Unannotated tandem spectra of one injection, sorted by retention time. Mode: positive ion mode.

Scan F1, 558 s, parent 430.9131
idx, mz, intensity (%)
1, 78.939, 56
2, 90.976, 48
3, 101.900, 36
4, 117.054, 36
5, 125.034, 29
6, 158.968, 58
7, 159.967, 41
8, 160.962, 35
9, 184.888, 60
10, 190.896, 39
11, 226.949, 100
12, 250.880, 37
13, 294.949, 62
14, 295.940, 34
15, 306.904, 40
16, 325.836, 36
17, 429.248, 34
18, 429.314, 31

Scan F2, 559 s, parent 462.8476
idx, mz, intensity (%)
1, 82.988, 28
2, 88.978, 29
3, 90.974, 25
4, 98.984, 31
5, 107.966, 26
6, 158.962, 33
7, 226.950, 100
8, 238.852, 30
9, 256.908, 25
10, 267.101, 34
11, 268.152, 25
12, 295.085, 25
13, 300.826, 26
14, 337.110, 35
15, 421.350, 32
16, 443.179, 30
17, 447.700, 38
18, 460.292, 28

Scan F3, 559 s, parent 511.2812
idx, mz, intensity (%)
1, 142.939, 100
2, 160.949, 22
3, 182.968, 18
4, 184.885, 17
5, 196.111, 21
6, 262.273, 24
7, 270.240, 19
8, 281.237, 22
9, 304.825, 19
10, 337.855, 25
11, 369.952, 27
12, 382.320, 22
13, 446.742, 18
14, 493.413, 20
15, 494.513, 18
16, 496.456, 19
17, 509.433, 20
18, 511.287, 41

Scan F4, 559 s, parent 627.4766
idx, mz, intensity (%)
1, 81.029, 48
2, 115.114, 70
3, 117.090, 100
4, 133.091, 60
5, 143.106, 48
6, 158.961, 48
7, 169.191, 52
8, 173.153, 58
9, 214.162, 48
10, 226.954, 48
11, 231.194, 88
12, 234.178, 51
13, 243.169, 56
14, 261.208, 60
15, 342.898, 47
16, 371.239, 48
17, 562.489, 47
18, 619.127, 46

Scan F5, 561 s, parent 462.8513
idx, mz, intensity (%)
1, 90.979, 100
2, 98.984, 50
3, 118.989, 58
4, 123.942, 43
5, 135.005, 59
6, 140.064, 55
7, 158.963, 46
8, 169.191, 46
9, 200.954, 55
10, 226.952, 79
11, 243.073, 48
12, 276.828, 57
13, 346.833, 43
14, 350.809, 49
15, 387.120, 52
16, 421.353, 50
17, 444.191, 44
18, 447.396, 47

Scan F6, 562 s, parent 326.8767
idx, mz, intensity (%)
1, 90.976, 100
2, 133.102, 42
3, 158.961, 82
4, 158.986, 50
5, 160.078, 48
6, 165.130, 61
7, 178.928, 60
8, 201.860, 54
9, 230.886, 35
10, 233.904, 37
11, 243.877, 58
12, 258.878, 45
13, 266.267, 48
14, 279.896, 37
15, 286.196, 32
16, 288.866, 41
17, 298.823, 48
18, 325.263, 40

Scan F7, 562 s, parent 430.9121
idx, mz, intensity (%)
1, 90.976, 37
2, 127.145, 29
3, 158.961, 100
4, 210.909, 20
5, 226.951, 95
6, 230.164, 9
7, 259.886, 8
8, 262.827, 40
9, 295.089, 26
10, 296.868, 37
11, 301.713, 37
12, 313.219, 20
13, 316.754, 29
14, 319.218, 32
15, 344.888, 14
16, 362.935, 27
17, 366.108, 26
18, 429.322, 31

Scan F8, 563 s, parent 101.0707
idx, mz, intensity (%)
1, 100.507, 25
2, 101.001, 18
3, 101.071, 100
4, 101.510, 28

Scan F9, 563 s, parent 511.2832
idx, mz, intensity (%)
1, 97.102, 20
2, 107.970, 17
3, 109.099, 19
4, 142.937, 100
5, 142.964, 21
6, 160.949, 18
7, 206.901, 29
8, 208.888, 18
9, 216.922, 19
10, 283.178, 18
11, 284.186, 20
12, 321.274, 27
13, 348.795, 18
14, 354.805, 21
15, 370.339, 21
16, 419.796, 22
17, 444.862, 20
18, 511.280, 36

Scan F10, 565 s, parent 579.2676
idx, mz, intensity (%)
1, 109.099, 22
2, 118.067, 33
3, 162.905, 21
4, 164.921, 100
5, 177.117, 31
6, 184.883, 21
7, 210.927, 25
8, 218.921, 24
9, 226.967, 33
10, 227.208, 39
11, 242.931, 21
12, 269.730, 24
13, 311.217, 24
14, 321.089, 22
15, 412.767, 25
16, 417.778, 25
17, 486.305, 25
18, 533.084, 24

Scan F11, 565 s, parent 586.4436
idx, mz, intensity (%)
1, 80.947, 32
2, 132.990, 39
3, 133.084, 32
4, 214.161, 43
5, 226.945, 37
6, 231.007, 36
7, 231.203, 36
8, 269.195, 40
9, 280.898, 32
10, 284.808, 34
11, 307.752, 34
12, 350.263, 38
13, 353.799, 39
14, 411.770, 37
15, 413.373, 39
16, 519.453, 32
17, 579.118, 42
18, 584.940, 100

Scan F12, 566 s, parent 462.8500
idx, mz, intensity (%)
1, 90.976, 74
2, 158.961, 100
3, 184.888, 45
4, 210.912, 56
5, 226.945, 68
6, 227.954, 55
7, 228.960, 44
8, 242.857, 51
9, 256.905, 44
10, 256.959, 36
11, 271.250, 45
12, 294.940, 40
13, 296.874, 49
14, 297.896, 45
15, 325.230, 40
16, 392.918, 56
17, 393.025, 48
18, 434.723, 40

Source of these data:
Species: Homo sapiens
MS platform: maXis
Material: skin swab, Armpit
Clinical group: healthy
Treatment: personal products resumed
Time: week 9
Method: C18 positive ESI, maXis Q-TOF
Project: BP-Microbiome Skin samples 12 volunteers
